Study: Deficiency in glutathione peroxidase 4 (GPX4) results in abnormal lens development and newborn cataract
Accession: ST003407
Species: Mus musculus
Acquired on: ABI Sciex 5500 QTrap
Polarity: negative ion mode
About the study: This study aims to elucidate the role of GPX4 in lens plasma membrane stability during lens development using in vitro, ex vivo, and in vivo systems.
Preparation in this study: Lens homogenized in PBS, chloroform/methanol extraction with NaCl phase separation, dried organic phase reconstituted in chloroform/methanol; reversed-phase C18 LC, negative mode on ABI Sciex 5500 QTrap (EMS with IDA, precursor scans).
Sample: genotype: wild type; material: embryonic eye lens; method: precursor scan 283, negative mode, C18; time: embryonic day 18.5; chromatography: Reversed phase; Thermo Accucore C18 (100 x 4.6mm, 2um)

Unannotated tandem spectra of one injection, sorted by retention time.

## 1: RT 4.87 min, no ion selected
**>70%** 489.19
**<10%** 788.25

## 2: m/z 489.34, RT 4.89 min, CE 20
**>70%** 283.10
**30-70%** 489.16

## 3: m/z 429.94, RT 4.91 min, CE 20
**>70%** 429.90
**10-30%** 409.96; 390.04; 369.97; 349.89; 329.99
**<10%** 323.89; 305.96; 297.98; 256.98

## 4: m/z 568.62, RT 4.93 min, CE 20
**>70%** 568.89; 384.91; 364.95; 283.25; 282.25
**30-70%** 548.89; 528.92; 508.95; 508.21; 488.92

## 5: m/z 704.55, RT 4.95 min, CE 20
**>70%** 704.82
**30-70%** 524.86; 480.86
**10-30%** 644.83; 560.87; 502.82; 464.83; 375.00; 373.85; 319.19

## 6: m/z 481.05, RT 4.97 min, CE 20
**>70%** 480.93
**30-70%** 256.24; 255.25
**10-30%** 460.89; 440.90; 420.95; 400.96; 380.86; 356.97; 337.00

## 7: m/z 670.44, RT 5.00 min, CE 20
**>70%** 650.82; 506.91; 502.95; 497.20; 354.95
**30-70%** 610.86; 483.03; 468.93; 412.86; 380.88

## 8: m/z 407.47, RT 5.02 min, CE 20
**>70%** 407.16
**30-70%** 389.20; 387.95; 347.00; 311.85; 293.87
**10-30%** 339.95; 328.00; 275.84; 256.02

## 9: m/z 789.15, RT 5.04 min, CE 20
**>70%** 702.37; 688.84; 544.88; 516.97; 480.98; 438.20; 419.13
**30-70%** 788.76; 680.88; 562.85

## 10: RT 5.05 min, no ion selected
**>70%** 602.00; 489.17

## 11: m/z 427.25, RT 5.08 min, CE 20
**>70%** 426.92
**30-70%** 406.92; 366.92
**10-30%** 427.17; 386.97; 346.95; 342.98; 339.07; 317.08; 303.00

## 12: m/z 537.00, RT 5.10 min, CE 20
**>70%** 536.91
**30-70%** 516.89; 476.90; 372.95; 352.94
**10-30%** 496.85; 456.88; 416.97; 392.90; 370.89

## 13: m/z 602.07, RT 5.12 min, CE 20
**>70%** 601.92
**30-70%** 581.88; 541.88; 521.93
**10-30%** 461.94; 437.90; 417.90; 397.94; 377.93; 304.94

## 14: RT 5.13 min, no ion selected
**>70%** 489.07
**30-70%** 523.00
**10-30%** 456.00

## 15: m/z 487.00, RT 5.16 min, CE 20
**>70%** 486.91
**30-70%** 466.89; 322.96; 303.01
**10-30%** 446.90; 426.93; 406.95; 386.93; 366.96; 342.98

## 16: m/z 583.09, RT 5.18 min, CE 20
**>70%** 583.22
**10-30%** 582.90; 562.92; 522.90; 502.96; 418.90; 398.93; 378.97; 358.96; 305.00

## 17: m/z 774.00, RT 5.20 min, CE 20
**>70%** 299.16
**10-30%** 773.84; 753.89; 733.83; 654.15; 594.25; 460.85; 407.91; 300.24
**<10%** 172.14

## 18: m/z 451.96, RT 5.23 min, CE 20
**>70%** 451.98; 255.29
**30-70%** 391.91; 307.98; 300.20
**10-30%** 431.99; 406.18; 371.95; 368.03; 363.09

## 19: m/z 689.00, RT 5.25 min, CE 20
**>70%** 688.92; 474.20; 299.23
**30-70%** 668.92; 628.81; 621.31; 473.20
**10-30%** 608.93; 484.96; 326.99

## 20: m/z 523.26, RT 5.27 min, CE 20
**>70%** 522.88
**30-70%** 462.91
**10-30%** 502.90; 482.91; 442.93; 418.92; 398.92; 379.24; 378.88; 358.96

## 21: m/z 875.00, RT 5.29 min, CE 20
**>70%** 874.85; 768.89; 650.90
**30-70%** 774.83; 714.89; 670.82; 630.89; 520.90; 468.98; 355.01

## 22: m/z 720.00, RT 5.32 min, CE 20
**>70%** 719.85
**30-70%** 699.80; 559.94; 495.93; 383.03
**10-30%** 515.89; 475.90; 338.04; 321.99; 297.98

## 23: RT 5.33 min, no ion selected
**>70%** 489.22
**10-30%** 480.35
**<10%** 570.75

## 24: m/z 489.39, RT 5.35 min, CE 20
**>70%** 283.09
**<10%** 489.12; 468.86

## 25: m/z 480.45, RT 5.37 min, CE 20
**>70%** 283.27
**30-70%** 255.24
**10-30%** 460.99; 440.94; 412.77; 394.85; 380.92; 377.07; 356.91; 336.98

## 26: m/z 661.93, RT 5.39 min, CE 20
**>70%** 283.08
**30-70%** 661.88
**10-30%** 497.91
**<10%** 641.85; 597.72; 581.89; 537.96; 437.90; 413.90; 397.99

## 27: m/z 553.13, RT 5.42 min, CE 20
**>70%** 552.89
**30-70%** 532.92; 512.90; 492.89
**10-30%** 472.89; 452.91; 408.94; 388.94; 368.96; 340.99

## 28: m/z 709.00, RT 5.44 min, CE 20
**>70%** 708.88
**30-70%** 688.87; 668.92; 648.88; 628.86; 584.98; 564.93; 528.87; 504.87; 388.90

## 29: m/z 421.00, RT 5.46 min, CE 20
**>70%** 420.93
**30-70%** 400.94; 380.95; 360.95; 352.93; 340.96
**10-30%** 336.97; 332.98; 316.90; 301.07

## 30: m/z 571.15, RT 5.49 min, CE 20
**>70%** 570.95
**30-70%** 510.91; 426.94
**10-30%** 550.88; 530.83; 470.96; 406.98; 362.96; 358.97; 326.99
